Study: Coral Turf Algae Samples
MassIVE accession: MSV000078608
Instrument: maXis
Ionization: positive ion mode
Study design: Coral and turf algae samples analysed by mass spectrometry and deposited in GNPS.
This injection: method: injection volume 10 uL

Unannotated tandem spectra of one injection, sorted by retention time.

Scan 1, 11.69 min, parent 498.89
```
- 158.96 (23)
- 202.87 (4)
- 226.95 (100)
- 227.95 (7)
- 294.94 (8)
- 362.93 (13)
- 432.13 (4)
- 496.34 (5)
- 496.83 (6)
- 497.38 (5)
```

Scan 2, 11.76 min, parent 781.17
```
- 158.97 (12)
- 226.95 (16)
- 265.97 (9)
- 294.93 (9)
- 303.87 (8)
- 498.89 (9)
- 779.16 (11)
- 779.50 (9)
- 781.19 (100)
- 781.53 (7)
```

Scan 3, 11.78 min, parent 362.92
```
- 90.97 (9)
- 158.96 (61)
- 226.95 (100)
- 261.03 (5)
- 292.99 (5)
- 295.18 (5)
- 360.38 (5)
- 363.16 (7)
- 363.19 (5)
- 363.25 (5)
```

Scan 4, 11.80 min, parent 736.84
```
- 226.95 (100)
- 362.93 (42)
- 430.91 (43)
- 498.91 (21)
- 566.89 (18)
- 665.57 (15)
- 667.84 (12)
- 687.62 (12)
- 734.55 (14)
- 736.48 (18)
```

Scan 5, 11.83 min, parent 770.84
```
- 158.97 (37)
- 226.95 (100)
- 362.92 (54)
- 430.91 (51)
- 498.90 (69)
- 566.89 (51)
- 567.89 (14)
- 634.88 (26)
- 635.88 (11)
- 702.87 (14)
```

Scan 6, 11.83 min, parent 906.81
```
- 158.96 (19)
- 226.95 (100)
- 362.93 (31)
- 430.91 (28)
- 498.90 (14)
- 566.88 (14)
- 634.87 (21)
- 702.87 (13)
- 770.85 (19)
- 838.85 (11)
```

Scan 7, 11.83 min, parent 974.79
```
- 158.96 (9)
- 226.95 (100)
- 294.93 (10)
- 362.92 (24)
- 422.89 (8)
- 430.91 (26)
- 481.22 (8)
- 566.89 (12)
- 702.86 (27)
- 838.85 (17)
```

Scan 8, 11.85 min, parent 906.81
```
- 226.95 (100)
- 294.94 (13)
- 362.93 (44)
- 430.91 (40)
- 498.90 (41)
- 566.88 (18)
- 634.87 (36)
- 702.87 (38)
- 770.85 (41)
- 838.83 (19)
```

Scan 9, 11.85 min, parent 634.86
```
- 158.97 (26)
- 226.95 (100)
- 294.94 (18)
- 362.93 (56)
- 430.91 (43)
- 431.91 (9)
- 432.92 (11)
- 498.90 (9)
- 566.89 (13)
- 634.94 (9)
```

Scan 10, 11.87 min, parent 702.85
```
- 158.97 (34)
- 226.95 (100)
- 227.96 (10)
- 228.95 (9)
- 294.94 (15)
- 362.92 (50)
- 430.91 (96)
- 432.92 (8)
- 498.90 (33)
- 566.89 (26)
```

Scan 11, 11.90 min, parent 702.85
```
- 158.96 (45)
- 226.95 (63)
- 227.95 (8)
- 294.94 (12)
- 362.93 (38)
- 430.91 (100)
- 431.92 (15)
- 498.90 (29)
- 566.89 (9)
- 701.01 (7)
```

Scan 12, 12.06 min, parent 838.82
```
- 158.96 (19)
- 226.95 (100)
- 227.95 (13)
- 362.92 (30)
- 430.91 (22)
- 498.90 (22)
- 566.89 (56)
- 634.88 (29)
- 702.86 (41)
- 838.85 (21)
```

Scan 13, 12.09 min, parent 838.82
```
- 226.95 (100)
- 294.94 (5)
- 362.92 (16)
- 430.91 (22)
- 498.90 (11)
- 566.89 (24)
- 634.87 (14)
- 635.88 (7)
- 702.86 (16)
- 770.85 (9)
```

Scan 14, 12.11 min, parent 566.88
```
- 158.96 (37)
- 226.95 (100)
- 282.28 (10)
- 294.94 (24)
- 362.92 (75)
- 363.93 (8)
- 430.27 (9)
- 430.91 (35)
- 432.92 (8)
- 566.89 (10)
```

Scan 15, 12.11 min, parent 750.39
```
- 242.98 (8)
- 362.92 (14)
- 693.35 (10)
- 709.32 (10)
- 709.38 (100)
- 710.38 (71)
- 711.38 (57)
- 712.39 (25)
- 747.03 (9)
- 750.51 (11)
```

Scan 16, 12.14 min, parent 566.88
```
- 106.95 (11)
- 155.29 (9)
- 158.96 (40)
- 226.95 (100)
- 294.94 (29)
- 362.93 (95)
- 363.92 (9)
- 430.91 (71)
- 498.90 (13)
- 566.89 (15)
```

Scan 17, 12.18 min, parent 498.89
```
- 50.18 (4)
- 53.22 (5)
- 84.83 (4)
- 158.96 (22)
- 169.60 (4)
- 226.95 (100)
- 227.96 (4)
- 294.66 (4)
- 294.94 (6)
- 362.92 (23)
```

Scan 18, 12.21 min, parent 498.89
```
- 91.58 (6)
- 158.96 (28)
- 208.57 (7)
- 226.95 (100)
- 227.96 (7)
- 258.39 (6)
- 294.94 (9)
- 362.93 (23)
- 496.31 (7)
- 496.80 (6)
```

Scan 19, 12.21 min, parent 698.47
```
- 57.69 (12)
- 158.97 (43)
- 226.95 (100)
- 362.92 (32)
- 425.14 (13)
- 430.91 (72)
- 498.91 (13)
- 566.89 (40)
- 661.95 (12)
- 698.48 (26)
```

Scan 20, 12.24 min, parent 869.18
```
- 158.97 (21)
- 226.95 (100)
- 256.97 (12)
- 324.22 (14)
- 362.93 (13)
- 430.91 (37)
- 451.88 (11)
- 566.88 (12)
- 866.64 (13)
- 869.20 (27)
```

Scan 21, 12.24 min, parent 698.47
```
- 158.97 (10)
- 226.95 (100)
- 362.92 (30)
- 430.91 (52)
- 498.90 (24)
- 566.89 (36)
- 633.45 (8)
- 694.63 (12)
- 696.65 (9)
- 698.48 (29)
```

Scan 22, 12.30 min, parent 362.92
```
- 57.30 (8)
- 58.99 (7)
- 73.59 (6)
- 83.79 (7)
- 90.98 (20)
- 158.96 (80)
- 226.95 (100)
- 360.32 (10)
- 363.17 (6)
- 363.24 (6)
```

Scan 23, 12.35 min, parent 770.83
```
- 158.96 (44)
- 226.95 (100)
- 227.95 (9)
- 362.93 (39)
- 430.91 (46)
- 498.90 (61)
- 566.89 (38)
- 567.90 (7)
- 634.88 (28)
- 702.86 (9)
```

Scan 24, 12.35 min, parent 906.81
```
- 158.96 (11)
- 226.95 (100)
- 227.95 (11)
- 294.94 (12)
- 362.93 (21)
- 430.91 (23)
- 498.90 (14)
- 634.88 (42)
- 702.86 (24)
- 770.85 (20)
```

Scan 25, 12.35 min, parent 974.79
```
- 158.96 (13)
- 226.95 (100)
- 294.94 (12)
- 362.93 (25)
- 430.91 (24)
- 430.95 (9)
- 702.86 (27)
- 770.85 (16)
- 838.85 (13)
- 974.82 (9)
```

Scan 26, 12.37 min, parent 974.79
```
- 158.96 (23)
- 226.95 (100)
- 227.95 (24)
- 294.94 (31)
- 362.93 (58)
- 430.91 (37)
- 566.89 (19)
- 702.86 (55)
- 770.85 (17)
- 838.84 (39)
```

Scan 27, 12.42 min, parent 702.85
```
- 158.96 (20)
- 226.95 (67)
- 294.94 (8)
- 362.93 (37)
- 430.91 (100)
- 431.92 (7)
- 498.90 (24)
- 566.89 (25)
- 634.87 (8)
- 702.87 (7)
```

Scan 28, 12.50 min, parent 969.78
```
- 226.95 (100)
- 227.95 (9)
- 294.94 (17)
- 362.93 (33)
- 430.91 (25)
- 488.86 (10)
- 702.87 (25)
- 770.85 (9)
- 838.85 (16)
- 906.85 (11)
```
